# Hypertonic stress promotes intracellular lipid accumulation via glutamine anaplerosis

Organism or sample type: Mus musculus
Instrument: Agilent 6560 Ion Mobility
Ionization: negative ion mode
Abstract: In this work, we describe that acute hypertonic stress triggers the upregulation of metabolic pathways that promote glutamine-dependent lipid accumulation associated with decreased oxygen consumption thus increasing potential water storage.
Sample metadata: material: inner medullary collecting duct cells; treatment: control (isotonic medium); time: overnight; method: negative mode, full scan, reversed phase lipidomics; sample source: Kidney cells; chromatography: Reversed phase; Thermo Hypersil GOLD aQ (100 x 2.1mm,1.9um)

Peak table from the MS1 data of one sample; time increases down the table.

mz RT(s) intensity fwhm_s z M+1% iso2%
1364.1003 815 1.5e4 9 1 113 -
244.9861 816 7.8e3 7 - - -
843.5970 817 1.8e4 8 - - -
1675.1688 817 1.3e4 10 1 100 -
622.5245 817 9.0e3 10 - - -
1450.8746 817 7.9e3 6 - - -
1515.0953 817 7.7e3 5 - - -
957.5670 818 1.5e4 9 1 56 -
817.5890 818 1.3e4 11 - - -
868.6108 818 9.4e3 7 - - -
351.0065 819 9.3e3 45 - - -
433.0117 819 8.4e3 47 - - -
719.6550 820 1.4e4 77 - - -
853.6398 820 1.1e4 18 - - -
1567.1235 820 9.7e3 7 1 74 -
692.6618 820 9.2e3 39 - - -
244.9902 820 8.9e3 17 - - -
844.5522 821 1.4e4 4 1 50 -
689.6437 821 1.3e4 28 - - -
129.0188 821 1.1e4 40 - - -
1643.1856 821 9.6e3 18 - - -
659.0346 821 8.0e3 58 - - -
241.0091 821 7.7e3 23 - - -
1577.1475 821 7.6e3 9 - - -
1554.1392 822 1.5e4 14 1 93 64
826.5708 822 1.1e4 12 - - -
1479.0978 822 1.1e4 19 - - -
1578.1137 822 1.0e4 14 1 115 -
455.0149 822 8.8e3 36 - - -
1520.1165 823 2.1e4 12 1 90 -
1546.1438 823 1.8e4 10 1 95 -
777.6971 823 1.3e4 35 - - -
1572.1521 823 9.4e3 12 1 82 -
619.6008 823 8.3e3 28 - - -
445.0113 823 8.1e3 12 - - -
605.5847 823 8.0e3 17 - - -
269.0012 823 8.0e3 41 - - -
739.0418 823 7.9e3 23 - - -
655.0374 823 7.8e3 13 - - -
359.0018 823 7.8e3 15 - - -
509.0225 823 7.7e3 36 - - -
557.0273 823 7.6e3 8 - - -
483.0140 823 7.6e3 15 - - -
773.5742 824 1.6e4 7 - - -
877.5832 824 1.4e4 13 1 67 -
1642.1816 824 1.0e4 16 - - -
323.0103 824 9.4e3 25 - - -
1581.1464 824 8.2e3 16 - - -
541.0262 824 8.0e3 17 - - -
807.0475 824 7.9e3 35 - - -
495.0146 824 7.8e3 9 - - -
551.0253 824 7.8e3 6 - - -
613.0264 824 7.6e3 32 - - -
409.0096 824 7.5e3 7 - - -
924.5945 825 1.7e4 19 1 53 -
908.6023 825 1.6e4 11 1 52 -
649.6122 825 1.6e4 28 - - -
591.5710 825 1.4e4 124 1 46 -
1584.1619 825 1.2e4 21 - - -
581.5258 825 1.2e4 33 - - -
1626.1948 825 1.2e4 24 1 97 -
733.6724 825 9.1e3 38 - - -
835.0491 825 8.6e3 19 - - -
823.5646 825 8.4e3 6 - - -
308.9996 825 8.4e3 38 - - -
421.1879 825 8.0e3 41 - - -
479.0194 825 7.9e3 17 - - -
467.0145 825 7.8e3 16 - - -
559.0254 825 7.7e3 17 - - -
391.0055 825 7.6e3 40 - - -
813.0499 825 7.6e3 42 - - -
1600.1739 826 1.7e4 27 1 89 -
798.5283 826 8.6e3 4 - - -
339.0065 826 8.1e3 18 - - -
301.0061 826 8.1e3 15 - - -
383.0112 826 7.9e3 50 - - -
1483.1144 826 7.8e3 14 - - -
286.9980 826 7.7e3 17 - - -
781.5830 827 1.1e4 7 - - -
543.0254 827 7.7e3 13 - - -
791.0463 827 7.7e3 13 - - -
1165.7555 828 1.9e4 8 1 75 -
650.6156 828 8.2e3 10 - - -
1433.0983 829 1.6e4 15 1 73 -
1119.7488 829 8.9e3 4 - - -
1480.1075 830 2.1e4 9 1 81 -
1516.1026 830 1.8e4 12 1 93 63
1191.7724 830 9.5e3 7 1 84 -
1424.0465 830 9.3e3 4 1 104 -
1522.1374 831 2.0e4 25 1 96 -
826.5899 831 2.0e4 11 - - -
903.5965 831 1.5e4 10 1 63 -
779.7054 831 1.2e4 70 - - -
1458.1093 831 1.0e4 14 1 91 -
1527.1460 831 8.2e3 7 - - -
791.7128 831 7.6e3 17 - - -
833.7313 831 7.5e3 10 - - -
862.5594 832 1.3e4 17 - - -
715.5337 832 1.3e4 9 - - -
906.6166 832 8.6e3 7 - - -
679.6219 833 1.4e4 32 1 53 -
631.6022 833 1.1e4 15 - - -
624.5572 833 9.1e3 4 - - -
852.6108 833 8.1e3 13 - - -
759.0381 833 7.5e3 20 - - -
886.5792 834 1.2e4 11 - - -
1280.0802 834 9.4e3 14 1 83 -
835.7367 834 9.0e3 38 - - -
1589.1693 834 7.8e3 27 - - -
1320.0813 835 9.3e3 5 1 106 -
1477.1335 835 7.9e3 23 - - -
564.5360 836 2.2e4 7 1 48 -
1420.1060 836 2.1e4 11 1 81 -
1506.1305 836 2.0e4 11 1 98 -
1493.0942 836 1.4e4 14 - - -
1519.1101 836 8.0e3 12 - - -
705.6705 837 2.0e4 16 1 46 -
662.5739 837 1.8e4 7 1 53 -
1406.0863 837 1.7e4 11 1 86 -
1559.1564 837 1.7e4 9 - - -
1540.1503 837 1.6e4 15 - - -
892.6388 837 1.4e4 8 1 58 -
1585.1652 837 1.2e4 20 - - -
1457.1079 837 1.1e4 14 - - -
637.0313 837 8.0e3 24 - - -
1580.1432 837 7.9e3 31 - - -
555.0234 837 7.7e3 41 - - -
759.5632 838 1.0e4 6 - - -
821.7269 838 8.4e3 29 - - -
537.0188 838 7.6e3 7 - - -
651.6231 839 8.2e3 12 - - -
854.6228 840 1.7e4 12 1 53 -
239.0593 840 1.6e4 6 - - -
761.6981 840 1.3e4 13 - - -
1628.2081 840 8.8e3 7 1 85 -
635.6240 841 1.8e4 21 1 43 -
1422.1195 841 1.4e4 12 1 74 -
1586.1992 841 1.2e4 12 1 91 -
313.0779 841 8.5e3 5 - - -
733.0429 841 7.7e3 22 - - -
1576.1824 842 2.1e4 10 1 91 67
1550.1680 842 1.6e4 27 1 87 -
1501.0467 842 1.1e4 6 - - -
1487.5321 842 9.0e3 4 2 133 -
1342.1189 842 8.5e3 8 1 84 -
1475.0319 842 7.6e3 4 - - -
865.5937 843 9.4e3 9 - - -
763.6891 844 9.7e3 9 - - -
1481.1515 845 1.7e4 7 1 124 87
884.6044 846 2.2e4 13 1 50 -
1605.1870 846 1.5e4 9 1 50 -
731.6290 846 1.0e4 5 - - -
721.6687 848 2.0e4 78 1 51 -
735.6837 848 1.7e4 13 1 53 -
813.6048 849 2.0e4 17 - - -
908.6364 849 1.9e4 10 1 58 -
1487.1485 849 1.7e4 8 - - -
1530.1657 849 9.3e3 19 - - -
713.5560 849 7.8e3 4 - - -
1489.1415 850 1.7e4 9 - - -
1296.0800 850 1.5e4 8 1 99 42
1504.1367 850 1.2e4 9 1 75 -
880.5293 850 8.0e3 4 - - -
1556.1534 850 7.7e3 6 1 117 -
1512.0996 851 1.7e4 5 - - -
647.6329 851 1.7e4 16 1 51 -
747.6858 851 1.1e4 56 - - -
717.6747 852 8.1e3 14 - - -
1588.1916 853 1.1e4 46 - - -
1507.1462 854 1.2e4 7 - - -
1600.1469 854 1.1e4 7 1 97 -
1589.2203 854 8.7e3 14 - - -
1503.1468 854 7.6e3 30 - - -
1602.1847 855 1.0e4 16 - - -
1628.2110 855 7.7e3 7 1 118 -
1566.1833 856 2.1e4 11 1 100 89
1630.2306 856 2.0e4 21 1 90 49
824.5785 858 1.3e4 19 - - -
874.5801 858 7.6e3 9 - - -
1688.1990 859 1.9e4 11 1 100 58
578.5514 860 1.9e4 7 1 52 -
1412.1594 860 8.4e3 4 1 93 -
176.9977 861 8.5e3 9 - - -
1452.8912 862 1.9e4 9 1 86 41
820.5466 862 7.9e3 5 - - -
1570.1908 862 7.6e3 11 - - -
968.5804 863 9.9e3 16 - - -
1529.1695 863 7.8e3 21 - - -
649.6432 864 1.5e4 18 1 43 -
839.6193 864 9.3e3 12 - - -
848.5897 864 8.7e3 13 - - -
838.5639 865 1.5e4 25 1 56 -
1672.2374 865 1.0e4 16 1 106 65
871.6180 866 2.2e4 14 1 66 -
741.5628 866 1.9e4 17 - - -
927.6122 866 1.7e4 25 - - -
897.6306 867 1.8e4 15 1 49 -
622.5798 867 9.8e3 5 - - -
775.5849 867 9.8e3 5 - - -
1584.1887 868 1.3e4 18 1 94 -
